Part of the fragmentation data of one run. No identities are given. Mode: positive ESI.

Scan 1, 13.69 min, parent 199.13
139.104 5
143.069 6
149.094 7
153.078 10
156.992 8
157.956 5
163.057 12
167.062 4
171.020 12
181.034 100

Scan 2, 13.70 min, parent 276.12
190.103 5
204.132 8
206.065 6
216.129 12
217.044 5
217.991 5
220.020 5
230.092 16
232.260 7
234.053 18
248.168 8
258.111 100
258.967 14
260.217 5

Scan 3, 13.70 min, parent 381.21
116.150 8
119.053 5
161.820 4
190.123 9
191.071 5
235.052 21
250.124 18
253.187 5
276.088 13
277.113 76
294.925 6
317.080 4
318.115 4
321.157 23
335.141 12
336.266 16
337.197 9
338.178 15
339.156 42
345.035 14
349.097 4
363.013 100
364.224 11

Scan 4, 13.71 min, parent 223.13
147.940 4
149.029 5
159.085 4
163.012 23
165.051 12
177.046 21
181.082 9
195.156 6
204.974 100

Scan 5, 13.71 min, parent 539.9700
224.048 17
256.966 6
267.069 5
268.101 18
284.106 45
286.029 7
394.217 6
412.073 29
412.871 5
467.947 6
477.149 6
479.286 6
479.865 71
493.283 6
494.103 22
495.189 9
495.947 6
496.483 9
498.387 6
503.107 14
504.345 28
505.030 12
507.121 5
508.997 9
521.088 100
521.651 10
522.197 87
522.986 12

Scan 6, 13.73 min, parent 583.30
349.057 5
389.187 6
433.279 6
455.259 6
529.831 4
538.119 5
539.087 5
547.229 12
564.472 10
565.229 100
566.195 15

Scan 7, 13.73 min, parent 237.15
134.999 6
149.087 6
159.062 47
163.054 10
165.150 6
173.020 4
177.037 31
179.022 4
180.960 17
191.088 23
193.094 5
195.082 5
201.038 13
209.163 5
219.097 100
220.138 4

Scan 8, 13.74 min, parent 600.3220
305.038 9
455.124 5
474.146 9
539.193 9
547.134 5
555.131 6
557.372 9
558.302 5
565.161 40
566.136 52
569.153 6
573.101 6
582.746 43
583.320 100
584.136 79
591.769 4

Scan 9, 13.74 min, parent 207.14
83.000 4
122.924 32
147.025 6
149.115 7
150.991 14
161.093 12
165.039 16
171.128 20
179.042 9
189.010 100

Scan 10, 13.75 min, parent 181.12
107.139 4
120.994 6
122.973 12
134.957 5
139.001 9
145.022 11
163.038 100
163.911 5

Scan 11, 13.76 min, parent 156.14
55.936 20
86.116 36
94.992 5
95.989 9
96.991 4
99.913 20
109.925 47
110.999 4
112.076 5
113.954 95
128.075 16
137.874 100
138.988 16

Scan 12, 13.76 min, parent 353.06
124.966 11
207.035 15
295.142 5
307.103 12
308.199 6
309.038 4
310.105 27
311.150 12
317.155 11
334.133 21
335.027 100
336.243 5

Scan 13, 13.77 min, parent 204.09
125.982 44
134.056 22
138.093 6
144.053 6
158.034 6
162.081 6
167.931 39
176.103 8
186.041 100
187.046 8

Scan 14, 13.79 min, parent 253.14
107.026 10
125.009 11
165.004 4
189.121 8
193.020 11
194.980 8
197.079 6
207.143 14
210.965 9
217.105 10
220.950 4
225.078 6
235.092 100
236.097 8

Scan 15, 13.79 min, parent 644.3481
305.121 7
323.058 8
349.091 15
477.346 11
498.419 6
499.161 13
517.125 4
550.281 4
582.978 5
600.318 10
601.360 12
608.272 22
609.299 96
616.575 5
625.174 6
626.132 75
627.055 100

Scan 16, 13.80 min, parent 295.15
149.078 6
165.073 4
167.001 6
221.063 27
231.051 5
235.183 6
249.057 17
251.215 5
258.993 17
265.168 5
267.086 15
276.137 8
277.003 100
278.091 6

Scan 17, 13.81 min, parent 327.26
111.907 7
154.102 100
214.147 45
281.111 5
309.131 38
310.132 8

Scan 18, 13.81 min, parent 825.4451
449.318 4
538.244 4
567.766 5
568.301 5
612.394 4
674.388 5
745.327 4
753.466 9
771.310 6
780.497 8
781.383 51
788.286 5
789.356 9
790.137 5
793.457 13
797.424 5
806.611 8
807.329 100
808.324 22
816.597 5

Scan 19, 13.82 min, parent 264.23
218.066 7
219.124 100
236.022 6
246.085 48
246.980 43

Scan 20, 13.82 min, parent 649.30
327.281 4
345.188 22
443.150 4
455.422 6
473.322 27
483.533 5
503.282 28
504.223 7
521.192 58
545.165 4
561.340 4
587.912 5
595.901 4
603.337 8
605.878 10
613.260 28
614.163 8
630.381 7
631.104 100
632.024 24
633.977 4
640.181 8

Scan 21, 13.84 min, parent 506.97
234.133 5
235.210 10
349.095 4
361.103 5
379.032 13
403.218 5
408.931 5
424.953 5
443.176 9
443.826 5
445.314 6
446.241 7
447.185 5
453.230 9
460.318 8
461.279 13
462.235 16
463.160 11
470.134 18
471.099 14
475.118 5
475.905 8
488.237 74
489.091 100
490.063 12
497.528 7

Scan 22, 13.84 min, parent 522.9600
159.083 8
187.088 5
201.150 10
203.169 6
251.084 6
376.963 9
395.075 21
441.098 5
459.194 9
461.070 8
476.311 8
477.170 9
478.165 11
479.093 13
486.223 13
487.013 26
494.252 4
504.196 69
504.991 100
506.209 7

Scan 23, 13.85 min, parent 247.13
177.041 8
189.123 100
191.078 10
201.119 10
205.029 4
219.081 7
229.027 53

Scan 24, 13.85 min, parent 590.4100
323.181 19
332.154 5
381.193 7
430.390 4
439.212 5
462.545 10
463.386 5
526.727 4
528.232 7
537.294 9
542.597 4
545.340 8
546.185 11
547.191 14
548.259 5
554.116 16
555.165 12
567.127 5
570.548 5
572.095 100
572.648 27
573.202 95
580.674 9
581.626 7

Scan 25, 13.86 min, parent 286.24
100.013 4
125.950 5
127.949 5
130.095 5
156.004 29
158.014 11
212.006 7
213.056 5
225.953 5
230.244 6
240.134 11
241.079 12
244.112 5
251.147 6
256.184 8
258.056 8
268.054 67
269.092 33
271.172 100

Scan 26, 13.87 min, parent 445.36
158.033 9
318.095 6
350.272 31
365.147 5
367.224 6
368.224 36
381.038 19
383.058 14
385.150 4
386.252 49
391.217 4
399.072 12
400.184 5
401.155 12
408.944 32
410.072 6
427.154 100
428.131 36

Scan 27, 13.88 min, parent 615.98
300.112 7
308.263 15
324.167 65
326.159 7
360.219 29
396.195 7
452.018 42
453.042 8
454.078 12
469.715 8
488.030 23
528.095 8
551.156 8
552.966 17
568.832 7
570.504 9
571.396 26
579.129 23
580.128 97
580.983 8
583.058 8
584.026 7
596.623 7
597.245 100
598.185 85
599.148 10
606.695 17
607.603 8

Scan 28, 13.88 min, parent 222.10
87.957 15
97.994 8
101.897 5
116.030 13
129.896 19
144.022 4
147.977 66
152.186 4
162.022 6
163.104 5
164.112 5
177.149 7
178.110 14
179.961 11
193.953 5
203.098 19
204.015 100
205.123 9
207.156 4

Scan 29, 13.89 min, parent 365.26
156.094 10
157.015 6
230.186 53
231.114 100
232.170 46
245.097 4
347.070 7

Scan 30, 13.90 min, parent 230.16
99.913 25
156.076 100
188.058 4
202.076 7
212.022 23
213.074 8

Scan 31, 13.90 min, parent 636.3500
421.231 14
492.367 5
520.296 4
535.254 4
554.633 5
590.130 4
592.005 6
600.269 10
617.327 8
618.216 100
619.209 32

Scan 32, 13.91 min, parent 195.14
89.006 4
94.855 5
100.871 4
107.029 4
120.889 5
122.971 7
133.049 6
135.114 16
137.031 14
138.090 11
138.890 7
149.032 43
151.166 6
152.975 13
159.037 22
166.966 7
177.003 100
178.030 13

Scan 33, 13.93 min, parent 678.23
378.151 6
429.088 6
440.142 4
450.131 5
480.916 6
499.039 28
531.178 44
549.072 39
562.076 6
563.297 7
592.958 6
596.266 5
598.223 5
603.245 16
605.465 4
615.326 11
618.970 8
632.189 12
633.020 17
634.258 20
641.180 8
642.044 24
642.927 7
650.211 6
659.222 51
660.172 100
661.289 16

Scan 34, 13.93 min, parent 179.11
94.951 4
118.973 24
132.975 15
136.997 100
150.990 11
160.955 61

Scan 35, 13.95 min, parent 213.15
167.175 8
171.056 5
177.119 12
181.010 8
184.960 7
195.068 100
213.149 18

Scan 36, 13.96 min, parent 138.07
68.906 4
79.914 5
95.871 100
97.859 4
111.117 9
120.055 76
120.965 10

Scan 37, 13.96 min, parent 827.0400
449.857 11
491.181 7
534.918 12
612.220 9
623.323 20
667.077 8
671.543 9
674.367 7
683.337 7
696.278 9
702.186 11
711.018 8
719.661 9
725.970 9
730.221 18
734.424 8
745.239 11
747.567 8
760.495 13
763.835 10
782.646 30
783.411 8
790.223 20
791.178 37
791.812 15
805.283 7
808.368 98
809.241 100

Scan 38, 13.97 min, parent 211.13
149.024 5
151.096 4
153.016 6
165.084 8
167.057 7
169.029 9
175.149 7
182.987 12
193.024 100

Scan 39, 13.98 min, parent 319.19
230.161 12
255.104 4
259.127 5
273.103 13
275.098 7
283.043 16
301.090 100
302.070 6

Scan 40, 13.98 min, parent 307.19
247.067 11
259.121 5
261.044 14
262.109 7
271.198 18
279.120 9
288.199 15
289.089 100
290.137 10

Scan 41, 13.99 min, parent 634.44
274.236 5
367.154 15
433.124 4
471.279 6
506.407 5
533.974 5
535.990 7
541.888 4
552.378 6
561.157 8
570.125 6
572.351 5
576.481 6
580.012 8
581.182 6
589.218 5
590.320 9
598.033 10
598.620 16
602.150 5
615.429 5
616.186 100
617.142 86

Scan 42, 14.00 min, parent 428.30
156.127 16
174.041 100
269.046 6
295.290 11
365.133 6
367.859 4
369.213 5
382.019 5
382.925 7
384.043 6
392.133 7
393.128 8
410.098 62
411.094 37

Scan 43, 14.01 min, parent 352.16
134.853 10
174.102 6
250.116 5
306.994 8
310.058 100
317.084 6
333.032 7
334.121 36
334.946 25

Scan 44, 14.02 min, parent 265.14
183.028 8
187.042 7
190.938 5
205.128 13
209.013 7
219.066 18
221.098 6
223.107 8
229.039 8
237.069 16
247.115 100
248.104 4

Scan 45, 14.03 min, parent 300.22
174.084 5
226.128 45
240.176 100
282.049 15
283.096 8

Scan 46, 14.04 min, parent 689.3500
305.271 7
323.058 8
358.360 4
360.310 4
394.031 6
402.988 5
478.109 5
531.453 5
560.307 9
560.922 8
561.502 11
562.368 9
607.242 6
608.352 4
610.167 5
626.042 5
627.176 7
638.895 6
644.244 10
645.388 13
652.277 4
653.162 38
654.316 21
656.919 11
670.349 40
671.153 100
672.213 20
680.295 11

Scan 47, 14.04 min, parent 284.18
149.148 4
214.114 5
221.040 4
225.176 5
238.119 6
239.077 66
240.074 8
249.115 7
252.107 5
256.026 11
265.203 7
266.087 100
267.064 55

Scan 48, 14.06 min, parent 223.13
95.064 4
119.071 5
135.004 5
136.977 20
144.955 5
149.126 5
159.092 6
163.075 27
165.039 9
177.043 32
181.076 7
195.027 6
204.035 4
205.076 100

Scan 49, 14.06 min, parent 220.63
160.995 16
163.086 8
165.099 6
174.038 8
175.085 25
176.165 8
176.974 7
177.994 6
179.103 9
185.052 4
191.929 6
193.103 13
202.034 47
203.048 100
204.112 23
205.135 6

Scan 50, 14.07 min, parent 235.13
109.014 4
147.059 5
151.005 4
160.956 7
173.147 4
174.953 18
177.051 9
178.984 27
189.072 44
191.056 9
192.107 4
193.005 15
199.077 7
206.985 10
217.024 100

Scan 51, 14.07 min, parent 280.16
170.162 11
188.059 15
205.024 5
216.077 10
219.167 4
220.078 20
221.094 10
234.171 15
235.091 11
235.892 7
244.179 9
245.084 5
248.186 5
252.168 7
262.077 100
263.010 29

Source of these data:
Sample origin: Spheciospongia vesparium
Instrument: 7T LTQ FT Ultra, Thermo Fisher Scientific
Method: reverse phase LC, positive ESI, FT-ICR
Material: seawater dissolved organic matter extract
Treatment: exhalent seawater
Setting: near-shore hard bottom reef
Study: MetaboLights MTBLS281 - GNPS Sponge exhalent seawater contains a unique chemical profile of dissolved organic matter
Tags: Coral reef sea water
